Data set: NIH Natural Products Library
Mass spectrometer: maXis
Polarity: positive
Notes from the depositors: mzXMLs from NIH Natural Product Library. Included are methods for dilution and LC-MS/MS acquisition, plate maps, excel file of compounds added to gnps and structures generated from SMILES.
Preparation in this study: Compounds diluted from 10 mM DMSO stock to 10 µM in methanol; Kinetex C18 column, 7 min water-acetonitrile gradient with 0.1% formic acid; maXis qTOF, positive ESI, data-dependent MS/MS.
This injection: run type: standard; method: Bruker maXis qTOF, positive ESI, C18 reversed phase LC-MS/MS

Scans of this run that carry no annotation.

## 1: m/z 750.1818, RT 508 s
208.997 26
209.130 25
226.951 34
270.972 25
283.183 32
315.059 35
331.147 58
387.152 29
473.148 27
487.176 53
489.179 27
522.220 26
522.314 32
555.210 30
571.239 30
631.411 49
632.414 24
635.429 26
638.294 46
653.319 29
654.320 59
655.325 36
693.350 237
694.351 117
695.350 105
696.362 63
697.359 44
709.378 999
710.384 551
711.377 744
712.381 161
712.456 24
713.350 58
713.388 42
746.558 33
747.579 47

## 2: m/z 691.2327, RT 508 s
130.155 224
131.088 245
161.097 229
173.060 250
177.090 306
187.074 240
188.089 285
195.877 260
205.086 795
215.072 321
224.103 229
233.079 566
251.090 999
252.091 240
269.103 510
270.114 255
302.907 255
307.161 347
311.119 235
311.302 250
372.199 290
459.292 229
470.354 311
519.287 265
631.408 790
632.399 352
632.712 280
654.318 270
655.293 250
675.091 260
677.969 245
687.559 235
687.805 235
688.476 275
688.668 367
689.503 449

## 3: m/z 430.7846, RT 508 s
115.088 276
140.137 268
151.028 349
156.955 260
158.964 276
182.893 235
183.028 414
191.043 325
203.779 130
222.903 325
288.161 414
309.275 211
311.291 999
312.293 333
355.147 154
365.206 390
428.304 658
429.239 162

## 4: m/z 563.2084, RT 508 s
123.937 236
158.964 229
226.954 375
274.888 257
280.113 250
281.300 548
294.941 278
310.306 298
311.319 319
341.093 291
357.142 201
369.209 250
371.159 222
378.690 243
401.096 312
414.284 236
425.310 312
430.287 250
451.295 236
469.331 229
488.328 347
489.326 222
489.388 264
515.348 208
520.303 250
539.808 361
560.390 243
560.528 278
560.846 284
561.251 278
561.389 999
561.501 305

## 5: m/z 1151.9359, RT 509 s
129.989 816
134.150 690
198.975 704
225.041 661
226.952 647
228.948 549
267.999 985
282.048 619
285.808 619
289.802 704
293.193 647
299.046 690
342.024 718
343.008 760
355.061 999
356.029 647
362.922 563
366.165 605
371.111 718
373.098 661
376.072 549
377.734 605
379.077 619
418.931 563
425.130 619
430.917 619
441.314 704
543.115 619
585.137 577
595.893 563
615.238 577
629.812 563
667.686 563
684.817 577
932.722 577
1087.658 591

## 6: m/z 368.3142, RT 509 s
123.125 421
177.054 320
184.895 265
198.125 367
227.058 445
246.026 312
249.098 195
249.139 375
255.071 320
264.168 250
282.262 117
284.279 226
284.302 101
301.063 250
310.147 343
324.325 999
325.345 218
366.222 382

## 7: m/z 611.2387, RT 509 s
135.006 239
151.050 158
207.051 181
239.019 197
255.225 170
256.223 162
266.028 143
269.866 154
282.279 158
282.306 181
283.264 189
287.017 193
301.060 166
301.087 154
305.159 181
323.141 170
327.318 166
339.166 147
355.072 154
417.015 181
426.193 143
441.331 143
452.484 197
479.907 166
491.058 147
493.372 154
519.368 174
541.340 166
547.484 201
565.593 185
576.402 293
600.029 193
608.408 181
608.437 235
608.685 166
609.343 999

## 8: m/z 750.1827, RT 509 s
226.953 26
269.085 31
305.230 34
315.058 27
317.027 34
333.067 31
345.130 27
387.208 29
388.227 52
413.271 42
441.299 31
443.306 28
447.161 28
449.149 31
487.181 29
521.223 58
523.221 27
631.421 50
633.443 30
635.439 38
653.310 83
654.320 30
655.318 57
681.414 26
693.348 243
694.353 99
695.349 150
696.345 50
709.378 999
710.382 604
711.381 592
712.380 211
712.457 33
713.370 35
747.570 33
748.575 34

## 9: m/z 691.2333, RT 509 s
131.081 208
135.007 232
137.063 297
159.074 371
161.089 198
161.137 208
177.086 203
182.977 252
184.882 223
187.073 203
193.043 302
209.086 257
226.950 519
233.085 203
243.939 198
244.132 232
251.089 623
252.087 237
305.159 208
311.293 208
318.176 223
325.173 232
410.174 213
460.273 252
516.336 307
537.374 223
577.364 247
620.501 218
621.394 396
631.425 440
632.421 228
639.398 297
653.327 232
688.477 277
689.514 999
689.596 208

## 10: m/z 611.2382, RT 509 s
135.002 500
158.964 431
175.045 558
184.888 558
200.956 421
213.010 392
223.119 461
238.066 441
258.061 411
265.970 411
266.999 421
281.065 509
282.286 500
283.255 401
284.262 372
285.011 725
289.118 362
356.056 401
371.146 362
385.134 539
478.290 411
575.375 470
576.856 519
581.085 588
582.679 353
585.329 401
607.428 382
607.884 372
608.754 470
608.935 461
609.088 480
609.338 999
609.414 892

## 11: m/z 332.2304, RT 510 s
119.093 407
184.042 354
239.052 336
240.239 362
240.267 999
301.160 318
303.073 539
316.244 310
330.137 141
330.227 354

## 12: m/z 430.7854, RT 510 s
95.062 398
97.016 204
116.991 534
135.986 466
145.100 310
149.027 485
158.967 951
210.092 330
226.959 582
227.043 271
288.148 291
291.889 291
297.180 562
311.292 999
312.278 310
312.303 359
313.306 184
321.258 427
325.305 427
327.182 485
337.965 417
371.152 475
387.191 233
393.203 175
393.356 553

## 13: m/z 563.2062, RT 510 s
123.119 412
133.979 467
142.938 449
147.116 385
158.963 999
194.956 467
226.948 816
227.013 339
243.933 422
268.266 330
282.282 403
310.317 394
316.938 302
324.347 376
351.996 330
358.147 293
363.250 339
370.209 321
371.159 422
372.249 403
394.138 339
395.020 394
420.183 330
425.208 302
445.143 330
453.369 302
544.665 312
554.135 422
559.545 302
560.378 330
560.515 586
560.821 330
561.260 394
561.378 678
561.416 330
561.515 348

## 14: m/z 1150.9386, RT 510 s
150.046 438
158.956 460
168.193 528
198.961 404
226.036 415
243.933 516
244.925 472
265.963 472
267.003 977
281.048 494
283.045 427
287.000 550
291.254 460
299.060 606
300.068 752
301.149 573
341.023 404
355.065 707
356.071 999
357.086 472
362.916 472
372.111 505
372.172 415
373.089 707
373.379 415
394.961 427
401.961 427
416.040 483
440.160 550
490.815 516
523.094 494
578.195 539
619.421 618
949.365 415
977.833 415
1145.842 550

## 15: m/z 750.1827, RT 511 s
226.952 21
299.033 21
331.149 22
333.060 37
335.068 23
351.079 22
387.208 34
388.200 29
401.201 26
487.180 76
489.189 26
505.200 34
521.217 38
571.244 21
631.423 38
632.430 32
653.319 42
654.310 26
655.310 39
693.347 296
694.346 85
695.346 98
696.347 52
709.380 999
710.385 485
711.381 443
712.381 224
713.377 48
714.999 20
747.561 38
748.575 25

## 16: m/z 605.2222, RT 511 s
129.990 173
133.067 263
151.071 275
163.076 212
178.995 342
179.072 311
189.055 201
207.067 413
208.075 177
210.987 204
211.031 204
216.923 240
219.130 197
225.078 999
226.075 299
228.999 161
265.973 161
299.134 173
348.195 193
372.176 165
379.922 161
418.777 165
433.252 377
475.326 161
485.754 216
489.338 204
493.278 519
493.328 165
494.268 279
538.343 165
541.354 197
545.374 429
545.404 181
571.858 189
603.408 252
603.460 350

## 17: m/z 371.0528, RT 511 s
130.083 178
135.016 325
184.896 280
186.129 248
268.984 356
283.273 280
284.275 210
286.013 293
300.056 235
324.329 471
327.182 261
329.280 83
345.925 216
358.128 178
368.422 999
369.268 172
369.424 369

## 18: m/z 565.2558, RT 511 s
158.966 320
170.961 72
179.059 74
199.863 91
208.899 114
226.950 336
255.096 91
259.261 98
266.103 83
281.297 98
282.273 98
294.876 81
307.074 74
320.855 86
325.262 86
336.868 74
339.323 72
399.145 102
429.247 83
519.300 79
532.357 169
543.045 69
561.411 93
561.491 69
562.397 79
562.875 83
563.304 74
563.373 999
563.550 79

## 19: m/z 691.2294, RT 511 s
107.049 194
127.065 208
129.987 231
146.068 194
153.092 199
158.958 213
182.079 204
184.882 213
205.084 999
215.069 208
216.917 231
233.074 264
244.130 217
251.095 532
252.093 227
265.882 217
269.102 379
272.140 264
290.161 199
306.213 194
307.130 213
308.140 375
311.112 213
320.883 208
336.926 199
351.205 208
372.161 199
385.189 208
439.051 236
459.275 208
467.088 222
517.333 254
521.311 240
573.396 199
687.468 213
689.521 476

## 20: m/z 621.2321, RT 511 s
158.974 533
168.937 699
184.880 616
185.890 699
206.081 716
226.949 782
265.950 566
278.918 616
304.919 699
304.974 533
308.090 500
310.308 533
311.122 749
311.294 966
340.362 516
346.129 583
368.423 516
368.969 899
369.356 616
373.148 449
408.178 583
443.243 599
490.229 749
491.301 500
522.675 449
553.109 616
555.251 749
563.379 650
568.540 583
572.553 666
583.880 650
584.896 666
589.410 999
619.429 849

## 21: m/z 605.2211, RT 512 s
129.984 138
133.061 297
134.115 138
135.043 258
151.071 172
161.058 282
179.069 276
181.100 167
189.055 422
197.085 258
197.980 149
200.951 136
207.069 300
208.066 222
208.086 133
224.871 133
225.075 999
249.148 130
265.061 123
265.960 133
268.093 128
279.231 128
299.153 125
307.015 159
321.133 180
433.254 563
487.307 141
489.317 227
493.273 472
494.276 136
545.375 412
546.392 318
566.388 146
602.427 328
602.635 136
603.403 253

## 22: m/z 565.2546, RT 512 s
126.067 179
132.993 200
158.914 184
158.966 252
184.890 305
185.115 268
226.953 479
228.746 179
230.928 195
243.939 163
245.830 189
281.290 205
292.781 189
307.116 184
310.301 205
353.286 179
357.277 205
359.357 168
389.234 163
394.119 216
397.798 179
447.283 189
447.313 195
452.764 216
469.323 237
487.316 168
542.368 195
561.892 200
562.359 247
562.379 189
562.417 200
562.562 174
562.897 179
563.006 263
563.379 999
563.511 195

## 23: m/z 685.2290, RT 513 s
115.965 464
119.147 626
135.000 393
136.010 485
184.112 434
224.871 373
226.944 363
231.131 525
242.917 434
243.942 505
259.829 444
262.137 515
262.892 363
271.149 414
282.279 373
288.127 343
297.277 454
306.133 454
311.291 454
329.136 525
344.176 383
353.899 525
371.159 868
404.306 424
456.141 353
501.125 404
507.126 363
519.360 464
521.375 363
532.880 353
574.327 353
627.621 474
629.432 393
653.933 353
681.482 353
683.444 999

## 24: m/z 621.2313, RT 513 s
165.010 402
175.954 391
199.009 380
216.923 358
249.302 402
265.965 467
266.957 478
283.266 347
284.816 532
289.301 358
311.284 369
313.162 369
316.864 641
317.030 413
340.358 315
352.885 315
352.998 347
370.780 315
385.783 456
406.165 347
409.127 358
456.987 369
500.782 445
530.320 423
553.389 358
554.411 380
577.588 532
587.777 391
617.633 326
618.421 337
618.643 467
619.064 554
619.401 999
619.452 467
619.473 347
619.619 413

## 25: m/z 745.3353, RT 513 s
158.964 44
194.106 37
216.918 68
221.040 46
227.193 42
268.941 46
284.813 42
297.060 37
302.103 44
353.031 39
362.927 38
373.256 37
381.308 44
393.309 37
419.172 39
430.915 42
449.133 52
467.384 39
521.304 74
523.318 74
587.927 41
595.586 38
601.414 37
601.766 39
621.275 37
633.436 65
645.649 61
653.344 71
655.680 49
662.440 41
669.955 43
677.430 58
693.342 185
709.377 999
733.436 45
741.680 43

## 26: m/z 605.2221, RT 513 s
96.957 149
98.040 188
133.064 549
134.067 165
151.072 390
161.058 215
163.079 172
165.184 188
179.071 198
189.054 251
190.060 175
197.079 271
207.065 942
225.073 810
226.080 350
226.952 258
243.081 162
247.157 155
275.135 175
286.100 225
299.145 172
305.169 179
321.136 218
355.214 208
381.150 509
392.263 208
453.793 165
490.318 169
493.281 278
494.284 245
545.377 999
546.378 294
601.475 159
602.449 397
603.412 317
603.452 274

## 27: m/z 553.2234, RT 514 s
135.868 236
158.959 198
184.887 252
199.126 209
214.080 170
283.266 296
297.344 258
298.345 406
299.335 214
301.149 236
313.214 291
315.158 236
323.996 280
330.845 154
333.279 220
336.181 181
341.114 176
362.839 220
365.213 214
421.227 225
425.084 236
440.531 192
465.256 170
521.792 280
523.298 170
523.721 214
526.111 192
547.464 269
550.444 159
550.622 999
551.356 730
551.636 812

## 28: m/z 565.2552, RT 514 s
107.965 105
134.992 135
156.950 149
158.968 119
173.088 149
200.984 110
226.953 232
255.159 124
263.166 138
281.300 108
282.272 240
296.892 88
298.351 77
328.338 99
357.141 105
371.166 91
376.203 116
397.230 105
402.966 80
411.856 108
431.307 163
440.335 86
481.258 99
499.264 94
499.410 86
505.504 91
530.502 86
558.725 83
561.703 185
562.359 135
562.399 199
562.911 88
563.378 999
563.561 94

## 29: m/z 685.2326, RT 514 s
200.863 297
205.924 268
214.838 362
220.135 268
226.942 289
226.962 297
227.955 369
243.950 434
248.131 463
296.943 384
297.280 355
311.294 297
329.229 304
346.172 282
371.151 304
379.925 268
408.845 318
419.016 297
420.827 326
514.308 289
519.361 333
537.442 405
554.354 427
566.344 275
602.444 275
604.165 289
619.445 333
640.510 318
666.764 326
681.457 376
682.471 318
682.578 275
683.439 420
683.478 376
683.541 999
685.232 297

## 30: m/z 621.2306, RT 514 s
129.992 450
153.047 483
158.961 999
186.091 549
216.922 384
229.080 450
263.204 373
265.967 516
284.288 351
301.916 406
311.287 406
311.329 373
350.016 691
389.191 527
396.750 373
420.215 395
420.296 340
433.529 516
453.165 362
463.703 384
475.369 351
495.380 637
506.265 395
536.322 428
539.382 428
554.391 581
565.350 483
572.742 549
576.382 406
577.324 362
583.339 439
584.909 450
618.424 647
619.427 779
619.529 373
619.630 538

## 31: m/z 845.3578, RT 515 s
205.085 324
207.101 248
232.160 159
233.077 575
234.080 262
235.095 451
243.940 203
251.093 224
261.070 304
279.088 999
280.092 507
297.089 371
301.208 156
362.934 165
363.223 156
371.169 165
385.192 156
417.298 274
449.207 233
491.236 194
561.342 439
562.330 283
563.326 156
621.348 162
622.364 227
673.466 265
673.576 171
674.468 348
730.513 162
733.487 413
735.475 177
785.589 427
786.585 301
822.890 183
842.643 174
843.650 251

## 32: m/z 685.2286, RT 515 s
134.999 784
147.060 738
158.962 784
159.059 738
161.015 661
175.957 784
226.950 707
230.937 630
243.113 569
268.106 600
271.863 630
273.178 630
276.931 876
282.269 661
297.279 600
306.133 584
307.143 707
316.187 677
331.186 584
393.218 661
440.206 815
481.704 600
511.303 830
517.323 692
520.348 738
553.521 707
621.448 553
648.868 630
653.398 661
653.872 707
656.480 600
677.253 646
681.484 876
682.542 569
683.452 600
683.547 999

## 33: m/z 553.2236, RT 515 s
129.987 185
158.960 235
197.084 150
199.118 230
217.090 170
225.071 220
241.919 215
265.959 145
281.123 155
295.139 190
298.336 430
299.356 405
305.144 155
313.165 210
355.076 155
385.185 180
403.182 155
419.693 150
422.253 180
488.674 150
497.957 335
504.883 160
518.347 225
519.354 235
524.327 165
537.364 250
547.138 175
550.416 160
550.509 175
550.628 999
550.817 165
551.370 275
551.628 834

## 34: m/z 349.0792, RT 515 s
112.107 333
129.987 588
133.066 999
133.085 470
140.873 98
197.070 706
252.132 294
264.151 803
288.147 901
310.014 706

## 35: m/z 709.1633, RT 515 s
155.011 365
158.969 348
171.099 434
226.953 573
265.960 408
269.088 504
311.289 391
323.154 417
362.923 365
365.205 460
371.162 652
372.168 704
407.209 339
413.259 374
478.499 469
478.917 365
485.244 356
532.347 417
551.378 348
559.465 382
589.679 452
607.395 608
614.526 356
641.326 356
663.397 348
663.486 356
664.454 365
669.949 391
673.932 460
693.334 400
695.613 417
705.472 374
705.920 460
706.521 652
707.456 825
707.478 999

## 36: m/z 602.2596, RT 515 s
134.999 521
135.050 511
148.049 500
158.969 543
165.094 500
178.998 478
179.075 478
180.992 478
184.893 554
189.051 511
197.073 467
207.058 858
208.054 532
208.063 511
210.994 869
216.981 456
225.104 489
226.959 511
228.995 511
243.948 532
265.964 489
271.162 467
281.130 532
364.149 456
371.155 587
394.023 564
399.192 478
419.819 478
433.251 999
489.308 456
490.304 608
545.382 815
596.188 717
598.503 467
599.386 521
600.432 521

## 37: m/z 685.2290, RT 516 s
113.129 762
149.027 779
158.965 897
162.938 795
188.141 711
226.949 643
262.798 762
283.252 643
289.196 643
310.196 846
311.303 863
312.299 830
329.255 762
341.008 677
344.874 846
407.241 711
411.102 999
416.291 643
420.032 643
443.318 660
456.336 795
497.251 677
497.283 643
497.336 694
519.372 728
539.535 795
567.236 880
611.333 660
631.016 694
640.606 643
655.486 643
675.985 643
681.565 677
682.531 830
682.968 965
683.449 694

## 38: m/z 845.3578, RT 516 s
128.165 187
175.956 184
187.075 194
191.099 184
207.103 286
226.943 184
233.082 413
233.816 184
235.097 395
243.945 395
254.972 184
261.073 360
279.088 999
282.951 187
297.096 388
305.172 381
409.227 229
449.208 290
450.217 226
471.083 180
551.145 187
561.337 388
562.346 205
603.341 194
621.359 286
673.457 360
674.477 219
675.464 205
675.952 184
733.475 237
733.499 272
734.502 388
786.613 487
816.019 184
842.652 371
843.655 212

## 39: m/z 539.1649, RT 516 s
109.104 98
129.989 72
134.009 72
161.190 70
166.193 111
184.901 107
200.952 154
207.100 94
215.051 110
224.883 106
259.139 72
282.279 82
283.095 92
318.804 107
319.238 84
372.172 72
400.322 84
401.255 102
421.174 68
441.212 504
442.229 86
442.422 88
465.265 72
479.309 70
484.280 88
497.275 999
498.219 113
498.285 381
499.288 90
512.559 76
536.594 70
536.645 104
536.921 82
537.245 123
537.346 152
537.390 176

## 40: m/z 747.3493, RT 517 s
251.056 20
282.968 22
331.150 24
387.209 30
441.291 42
447.141 26
463.494 20
487.184 34
521.240 46
521.324 25
523.312 23
528.506 22
621.274 21
633.436 43
635.430 34
637.293 23
638.298 34
653.311 36
654.323 36
677.316 33
679.467 22
693.350 245
694.352 71
695.349 41
709.284 22
709.379 999
710.381 444
711.378 265
743.479 25
745.500 25
745.565 80
